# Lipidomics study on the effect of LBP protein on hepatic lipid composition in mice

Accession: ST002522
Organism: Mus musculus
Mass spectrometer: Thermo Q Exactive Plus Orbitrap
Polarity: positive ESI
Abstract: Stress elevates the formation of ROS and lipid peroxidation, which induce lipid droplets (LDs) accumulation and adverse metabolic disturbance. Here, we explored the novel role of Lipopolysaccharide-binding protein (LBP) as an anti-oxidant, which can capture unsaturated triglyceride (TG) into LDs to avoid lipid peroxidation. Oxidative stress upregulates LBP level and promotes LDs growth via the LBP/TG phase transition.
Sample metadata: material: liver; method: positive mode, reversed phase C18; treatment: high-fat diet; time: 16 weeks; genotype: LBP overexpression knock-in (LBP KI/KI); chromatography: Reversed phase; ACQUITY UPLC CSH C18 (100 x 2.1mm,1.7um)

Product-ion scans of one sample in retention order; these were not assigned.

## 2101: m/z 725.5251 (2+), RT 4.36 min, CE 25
mass	norm. int.
89.0606	100
133.0870	81
177.1134	44
226.5995	24
87.0450	21
301.5583	18
226.6256	18
199.1263	16
117.0913	15
76.3216	13
808.4606	12
789.7069	12
111.1174	12
791.1571	12

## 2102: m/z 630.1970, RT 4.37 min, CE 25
mass	norm. int.
357.0695	100
355.0714	51
356.0702	45
223.0652	25
299.0645	24
431.0879	22
313.2746	20
336.3634	19
301.0577	18
202.1285	17

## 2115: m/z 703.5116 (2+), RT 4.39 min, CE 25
mass	norm. int.
133.0865	100
89.0606	97
177.1132	56
231.5071	22
301.5375	18
356.0710	18
659.9848	16
131.0714	15
379.2674	15
240.1454	14
117.0913	14
126.2063	13
344.1550	13
147.3278	13

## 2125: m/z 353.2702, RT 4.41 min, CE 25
mass	norm. int.
353.2694	100
95.0865	62
90.9778	53
109.1019	50
121.1021	49
229.1929	48
81.0705	46
83.0864	42
279.2332	40
261.2229	39
217.0817	38
97.1025	37
107.0864	36
251.2369	33

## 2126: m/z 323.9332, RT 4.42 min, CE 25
mass	norm. int.
126.2036	100
307.5007	71
77.5328	71
301.5472	68
213.5230	66
89.8006	66
140.7164	65
158.1472	64
101.3484	64

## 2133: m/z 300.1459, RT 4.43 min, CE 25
mass	norm. int.
300.1459	100
169.9869	9
89.0605	5
265.2166	4
133.0869	3
265.1816	3
179.1060	2
283.1927	2

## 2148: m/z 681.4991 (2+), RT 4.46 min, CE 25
mass	norm. int.
89.0608	100
133.0869	62
177.1133	42
85.1022	16
199.1254	14
117.0920	13
87.0449	11
231.5047	11
221.1370	11
95.5877	10
742.5466	9

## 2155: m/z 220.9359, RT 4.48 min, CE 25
mass	norm. int.
90.9776	100

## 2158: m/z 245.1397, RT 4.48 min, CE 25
mass	norm. int.
245.1385	100
189.1133	84
125.0966	68
97.1019	31
227.9760	27
83.0864	20
113.9647	17
107.0866	16
227.1272	16
153.0917	15
81.0708	15
203.1288	12
111.0811	11
144.8833	10

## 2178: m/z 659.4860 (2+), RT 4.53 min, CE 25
mass	norm. int.
89.0605	100
133.0865	89
227.1302	31
177.1125	29
301.5373	20
221.1387	18
117.0914	16
546.3243	14
355.3716	14
115.0572	12
309.2268	12

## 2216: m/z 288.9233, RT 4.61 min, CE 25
mass	norm. int.
90.9776	100
220.9356	53

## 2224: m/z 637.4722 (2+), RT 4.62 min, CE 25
mass	norm. int.
89.0609	100
133.0868	91
177.1132	40
227.9815	35
1260.1093	18
736.4682	18
607.2676	17
428.9045	16
111.1179	16
891.1427	16
87.0454	15
149.5916	15
259.0748	15
648.7411	15

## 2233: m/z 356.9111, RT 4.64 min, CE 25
mass	norm. int.
220.9354	100
90.9777	60
288.9222	44
311.2959	26
95.0869	8
168.0403	7

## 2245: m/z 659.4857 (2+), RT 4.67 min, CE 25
mass	norm. int.
89.0607	100
133.0867	76
226.7258	38
177.1130	37
221.1391	22
301.5417	20
87.0449	15
117.0921	12
155.0988	11
95.8534	10
162.9746	10
95.8453	10
622.0662	10
136.3527	10

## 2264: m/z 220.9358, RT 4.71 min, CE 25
mass	norm. int.
90.9775	100

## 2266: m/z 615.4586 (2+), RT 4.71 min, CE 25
mass	norm. int.
133.0864	100
89.0606	96
177.1124	55
221.1376	28
87.6466	20
786.3203	18
168.8619	18
158.3165	17
141.6360	17
420.2858	16
295.4795	16
91.5246	16
131.1972	16
154.6536	16

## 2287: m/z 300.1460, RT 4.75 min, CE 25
mass	norm. int.
300.1458	100
169.9865	4
89.0605	4
283.1774	4
133.0867	3
234.9628	3
265.1811	2
265.2186	2
81.0709	2
144.8886	2
181.9662	2

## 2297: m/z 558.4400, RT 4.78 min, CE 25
mass	norm. int.
558.4388	100
256.2643	36
89.0603	2
168.1249	2
98.0260	2
353.2184	2
78.9353	1

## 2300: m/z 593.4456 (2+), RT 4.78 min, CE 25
mass	norm. int.
133.0867	100
89.0609	97
457.1894	50
177.1131	49
301.5271	33
117.0912	31
221.1411	30
227.9871	29
87.0450	27
525.1779	27
227.9662	26
78.7434	25
110.1719	24
1072.7394	24

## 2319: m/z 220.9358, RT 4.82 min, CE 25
mass	norm. int.
90.9776	100

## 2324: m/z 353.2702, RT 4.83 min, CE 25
mass	norm. int.
353.2752	100
109.1018	42
95.0866	40
279.2323	33
121.1016	30
135.1173	29
81.0707	27
275.2050	27
90.9773	25
169.1603	23
306.9076	23
261.2241	21
164.9205	20

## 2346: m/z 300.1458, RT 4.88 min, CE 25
mass	norm. int.
300.1457	100
169.9868	5
133.0865	4
216.9510	3
89.0604	3
265.1815	3
265.2164	3
283.1886	2
97.1019	2
78.9041	2
182.0277	2

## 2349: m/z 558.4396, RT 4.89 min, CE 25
mass	norm. int.
558.4389	100
256.2641	33
229.8659	3
285.1725	2
520.9958	2
519.8245	2
150.0982	2

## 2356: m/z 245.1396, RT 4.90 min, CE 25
mass	norm. int.
245.1379	100
189.1131	95
125.0969	73
97.1022	49
107.0858	17
227.1270	16
81.0706	16
83.0863	15
139.0762	14
113.9650	13
111.0810	13
171.1028	12
79.0550	11
128.9519	11

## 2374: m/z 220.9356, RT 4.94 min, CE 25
mass	norm. int.
90.9776	100

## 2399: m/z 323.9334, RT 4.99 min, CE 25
mass	norm. int.
229.0975	100
269.4976	92

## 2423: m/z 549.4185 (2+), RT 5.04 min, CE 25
mass	norm. int.
89.0605	100
133.0868	71
177.1130	46
90.9773	38
943.9720	37
221.1386	31
127.8386	31
168.7389	29
126.9786	28

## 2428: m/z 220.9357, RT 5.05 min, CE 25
mass	norm. int.
90.9775	100

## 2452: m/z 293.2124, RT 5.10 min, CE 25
mass	norm. int.
293.2106	100
275.2017	63
247.2059	19
90.9776	18
257.1898	14
95.0865	14
107.0865	13
81.0711	12
145.1018	11
156.9495	11
163.1124	9
123.0810	9
224.9313	9
111.0449	9

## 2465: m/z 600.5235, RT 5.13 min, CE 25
mass	norm. int.
565.4828	100
327.2536	97
313.2741	95
133.0864	85
228.7364	46
411.3484	42
89.0601	28
136.9453	27
226.9583	24
118.1529	24

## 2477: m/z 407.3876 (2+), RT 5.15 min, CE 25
mass	norm. int.
407.3874	100
87.6461	2
473.6846	1
201.5280	1
301.5419	1
135.0042	1
125.6624	1
90.9777	1
140.7613	1

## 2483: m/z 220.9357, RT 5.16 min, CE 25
mass	norm. int.
90.9776	100

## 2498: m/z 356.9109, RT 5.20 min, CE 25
mass	norm. int.
220.9353	100
90.9777	71
288.9232	45
311.2969	28
81.0707	10
231.2833	7
345.2209	7
247.2418	7

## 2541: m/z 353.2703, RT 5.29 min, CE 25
mass	norm. int.
353.2741	100
227.1193	44
81.0708	43
80.9488	38
135.1183	37
293.2135	37
279.2331	30
109.1019	29
95.0864	28
90.9776	27
127.1134	25
164.9210	23
102.9124	22
251.2357	21

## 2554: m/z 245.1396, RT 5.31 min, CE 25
mass	norm. int.
245.1382	100
189.1133	92
125.0969	81
97.1021	43
227.1293	24
83.0864	22
228.7455	18
133.1012	15
171.1028	15
107.0861	15
111.0815	13
95.0863	12
185.0807	11
93.0708	10

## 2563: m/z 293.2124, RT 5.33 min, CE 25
mass	norm. int.
293.2098	100
275.2018	69
247.2067	23
90.9775	20
257.1906	14
81.0706	14
123.0807	11
95.0863	11
135.0812	10
133.1014	10
156.9495	10
215.1806	10
151.1128	9
93.0709	9

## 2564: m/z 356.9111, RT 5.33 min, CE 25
mass	norm. int.
220.9354	100
90.9775	61
288.9230	43
311.2945	20
109.1017	10
208.0711	8
208.9113	7
168.0403	7

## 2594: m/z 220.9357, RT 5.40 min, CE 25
mass	norm. int.
90.9776	100

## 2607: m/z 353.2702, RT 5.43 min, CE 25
mass	norm. int.
353.2739	100
95.0863	52
81.0707	43
279.2339	39
83.0863	38
109.1020	37
90.9774	35
164.9208	33
251.2371	30
217.0827	27
123.1174	26
97.1019	25
202.8483	24
339.1027	23

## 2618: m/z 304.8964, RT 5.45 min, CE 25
mass	norm. int.
90.9776	100
236.9064	13
106.9517	11
287.1642	8
197.2023	8
231.8174	7
213.8246	7

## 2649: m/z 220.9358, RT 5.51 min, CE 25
mass	norm. int.
90.9776	100

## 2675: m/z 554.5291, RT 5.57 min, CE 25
mass	norm. int.
171.1500	100
154.1237	53
491.4626	45
336.7243	12
308.0512	11
343.8146	11
288.9275	10
293.0414	9

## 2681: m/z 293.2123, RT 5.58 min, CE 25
mass	norm. int.
293.2111	100
275.2018	73
257.1911	25
247.2062	19
90.9777	16
135.0814	15
95.0863	14
107.0867	12
149.0969	12
275.1701	12
109.1022	12
131.0869	11
123.0814	11
133.1022	11

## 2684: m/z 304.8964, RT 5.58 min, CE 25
mass	norm. int.
90.9776	100
236.9079	13
106.9516	10
236.1098	8
105.9808	5

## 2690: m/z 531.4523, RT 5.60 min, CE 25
mass	norm. int.
194.1161	100

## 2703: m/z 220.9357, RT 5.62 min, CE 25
mass	norm. int.
90.9776	100

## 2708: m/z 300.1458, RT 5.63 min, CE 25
mass	norm. int.
300.1457	100
169.9866	9
234.9621	4
265.1809	3
89.0604	3
247.1711	3
265.2140	2
182.8509	2

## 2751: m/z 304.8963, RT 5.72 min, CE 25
mass	norm. int.
90.9776	100
106.9513	9
230.8098	8
236.9084	8
294.9252	6
227.1928	6
148.0777	5

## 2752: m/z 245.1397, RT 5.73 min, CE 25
mass	norm. int.
245.1375	100
189.1132	93
125.0969	77
97.1020	32
83.0864	22
227.1277	19
203.1267	15
175.0975	15
161.1335	14
171.1015	14
81.0709	12
110.9191	11
229.1439	11
133.1016	11

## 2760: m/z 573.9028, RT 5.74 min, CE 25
mass	norm. int.
197.2118	100
364.9165	92
168.0308	85
195.9774	84
75.0565	72

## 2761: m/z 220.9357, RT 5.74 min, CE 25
mass	norm. int.
90.9776	100

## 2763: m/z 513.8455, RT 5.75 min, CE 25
mass	norm. int.
426.7980	100
381.8008	51
89.0606	49
408.7855	48
510.3366	39
168.0163	39
297.9795	39
489.8155	39
318.7876	38
435.0635	36
223.8564	34
153.0606	33
104.0344	32

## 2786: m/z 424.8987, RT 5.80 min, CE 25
mass	norm. int.
220.9353	100
288.9229	50
90.9776	47
239.1505	18
133.0863	11
159.8941	7
89.0606	7
159.9113	6
401.7683	6
410.9654	6

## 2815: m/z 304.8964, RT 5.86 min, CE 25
mass	norm. int.
90.9776	100
106.9516	12
236.9085	10
104.9855	6
163.1369	6
164.9215	6
202.1903	6

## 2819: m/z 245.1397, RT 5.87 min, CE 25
mass	norm. int.
245.1385	100
189.1133	90
125.0967	70
97.1022	32
83.0866	23
227.1291	20
81.0711	18
147.1178	13
133.1023	13
143.0719	10
121.1019	10
113.9648	10
143.1077	10
111.9754	9

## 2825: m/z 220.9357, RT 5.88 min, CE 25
mass	norm. int.
90.9776	100

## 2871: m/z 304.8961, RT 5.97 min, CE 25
mass	norm. int.
90.9776	100
236.9079	7
106.9511	7

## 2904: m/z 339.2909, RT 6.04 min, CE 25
mass	norm. int.
339.2899	100
95.0862	57
279.2325	57
109.1020	54
322.3194	48
81.0705	47
226.7424	39
83.0864	32
233.2268	30
123.1179	30
97.1018	30
121.1021	26
135.1171	25
143.8736	22

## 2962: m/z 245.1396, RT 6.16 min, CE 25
mass	norm. int.
189.1130	100
245.1381	91
125.0969	71
97.1023	42
161.1333	19
107.0865	19
83.0866	17
171.1020	16
203.1276	13
227.1293	12
147.1180	12
113.9640	12
133.1022	11
111.0447	11

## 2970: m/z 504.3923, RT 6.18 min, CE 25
mass	norm. int.
469.3583	100
313.2739	76
213.1122	44
231.1231	37
175.0975	25
341.2698	24
133.0862	22
197.1980	22
404.0824	19
169.9866	18
123.1104	17
257.2799	17
104.0605	16
110.9223	16

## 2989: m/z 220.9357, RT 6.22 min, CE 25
mass	norm. int.
90.9776	100

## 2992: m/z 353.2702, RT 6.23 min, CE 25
mass	norm. int.
353.2747	100
279.2333	49
109.1020	47
121.1015	46
95.0868	42
90.9778	39
123.1176	38
81.0708	36
228.9464	34
149.1344	28
293.2114	28
135.1181	27
312.3241	27
306.9092	27

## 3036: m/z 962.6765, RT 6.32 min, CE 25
mass	norm. int.
962.6697	100
285.1466	52
253.2199	48
274.2921	46
473.9460	43
653.1090	41

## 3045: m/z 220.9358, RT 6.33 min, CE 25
mass	norm. int.
90.9776	100
175.1126	3

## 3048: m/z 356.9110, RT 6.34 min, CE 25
mass	norm. int.
220.9353	100
90.9777	58
288.9223	43
311.2940	19
328.9011	7

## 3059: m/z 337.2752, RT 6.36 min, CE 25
mass	norm. int.
337.2740	100
95.0863	23
81.0706	19
277.2172	18
80.9487	17
83.0863	14
90.9775	13
109.1018	12
123.1175	11
97.1020	9
208.1086	7

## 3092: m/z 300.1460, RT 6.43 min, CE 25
mass	norm. int.
300.1457	100
169.9865	7
89.0606	3
229.9301	3
187.1343	2
265.1823	2
164.0321	2
200.1237	2

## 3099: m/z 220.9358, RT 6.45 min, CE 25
mass	norm. int.
90.9776	100

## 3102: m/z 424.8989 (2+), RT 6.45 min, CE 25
mass	norm. int.
220.9357	100
288.9231	100
90.9778	32
239.1505	23
228.9570	12
133.0864	10
221.2997	9
168.0681	9
121.7678	8
135.2444	8
134.1768	7
110.9293	7
111.7955	7
77.7109	7

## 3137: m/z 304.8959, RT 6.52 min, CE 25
mass	norm. int.
90.9775	100
106.9513	9
236.9076	7
304.8980	6
164.9214	6
228.8663	5
303.2346	4

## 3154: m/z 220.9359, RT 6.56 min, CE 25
mass	norm. int.
90.9776	100

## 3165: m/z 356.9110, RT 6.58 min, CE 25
mass	norm. int.
220.9354	100
90.9777	67
288.9232	45
311.2952	21
220.1291	6
95.0870	6

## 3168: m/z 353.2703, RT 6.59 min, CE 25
mass	norm. int.
353.2738	100
95.0865	78
90.9777	63
279.2325	55
109.1020	53
121.1020	44
81.0708	40
135.1176	38
229.9293	37
217.0818	32
275.2014	30
164.9209	30
149.1340	29
251.2394	28

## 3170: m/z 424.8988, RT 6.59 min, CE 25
mass	norm. int.
220.9354	100
288.9235	71
90.9776	60
239.1486	17
133.0864	16
89.0606	14
247.0030	9
102.9934	6

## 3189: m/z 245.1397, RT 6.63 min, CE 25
mass	norm. int.
245.1385	100
189.1131	99
125.0969	77
97.1022	46
83.0867	21
111.0810	17
227.1864	16
119.0867	14
175.1492	14
95.0867	13
227.1297	12
105.0704	12
113.9650	11
157.0866	11

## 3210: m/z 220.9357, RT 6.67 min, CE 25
mass	norm. int.
90.9776	100

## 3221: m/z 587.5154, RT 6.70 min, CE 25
mass	norm. int.
250.1788	100

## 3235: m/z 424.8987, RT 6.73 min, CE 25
mass	norm. int.
220.9355	100
288.9239	64
90.9776	63
133.0859	15
89.0607	13
239.1505	9
397.8750	7
272.7855	6
88.9987	6
281.9366	6

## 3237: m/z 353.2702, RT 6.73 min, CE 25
mass	norm. int.
353.2741	100
95.0866	47
81.0707	41
279.2322	38
90.9774	35
217.0820	35
306.9103	29
80.9489	27
135.1175	27
293.2135	22
123.1175	22
164.9220	22
83.0866	21
121.1014	21

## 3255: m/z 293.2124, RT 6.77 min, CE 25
mass	norm. int.
293.2096	100
275.2018	69
247.2068	21
90.9776	18
123.0814	14
257.1908	14
156.9492	13
95.0863	13
109.1020	11
275.1695	11
81.0708	10
119.0864	9
149.0971	9
165.1291	9

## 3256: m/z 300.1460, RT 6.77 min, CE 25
mass	norm. int.
300.1458	100
169.9868	4
133.0865	3
265.1817	3
265.2167	3
234.9634	2
247.1687	2
248.2554	2
85.0171	2
126.9097	2

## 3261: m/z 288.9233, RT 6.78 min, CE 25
mass	norm. int.
90.9776	100
220.9355	55

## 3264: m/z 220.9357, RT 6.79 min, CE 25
mass	norm. int.
90.9775	100

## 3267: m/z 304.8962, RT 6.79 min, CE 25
mass	norm. int.
90.9775	100
106.9514	10
236.9077	9
110.0374	4

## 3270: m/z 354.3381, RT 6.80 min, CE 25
mass	norm. int.
354.3353	100
309.2801	36
90.0923	14
308.8727	7

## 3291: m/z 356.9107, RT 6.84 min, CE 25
mass	norm. int.
220.9355	100
90.9775	67
288.9235	43
311.2951	24
81.0707	7
142.9358	6
241.1753	6
82.8826	6

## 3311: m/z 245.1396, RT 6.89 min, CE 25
mass	norm. int.
245.1377	100
125.0968	96
189.1130	86
97.1020	39
83.0862	21
171.1031	18
107.0866	17
81.0710	17
157.0872	16
203.1287	16
227.1292	15
111.0813	14
153.0920	13
133.1022	12

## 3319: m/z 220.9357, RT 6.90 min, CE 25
mass	norm. int.
90.9776	100

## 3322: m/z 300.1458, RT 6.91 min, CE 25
mass	norm. int.
300.1454	100
169.9864	5
133.0862	3
265.2146	3
265.1820	3
234.9605	2
282.2769	2
216.9519	2
89.0606	2
165.0410	2
127.0172	2
183.1154	2

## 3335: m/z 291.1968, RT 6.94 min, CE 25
mass	norm. int.
159.0285	100
291.1951	57
164.9215	23
273.1866	16
245.1905	14
90.9775	12
222.9403	6
159.1172	6
131.0874	5
170.0909	5
193.1233	5

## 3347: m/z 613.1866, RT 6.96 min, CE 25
mass	norm. int.
577.5226	100
358.0698	95
356.0725	86
357.0715	84
313.2751	76
339.2911	62
240.0970	40
239.0964	37
241.0940	34
91.0581	31
207.0892	26
301.0599	26
228.0426	25
262.9243	25
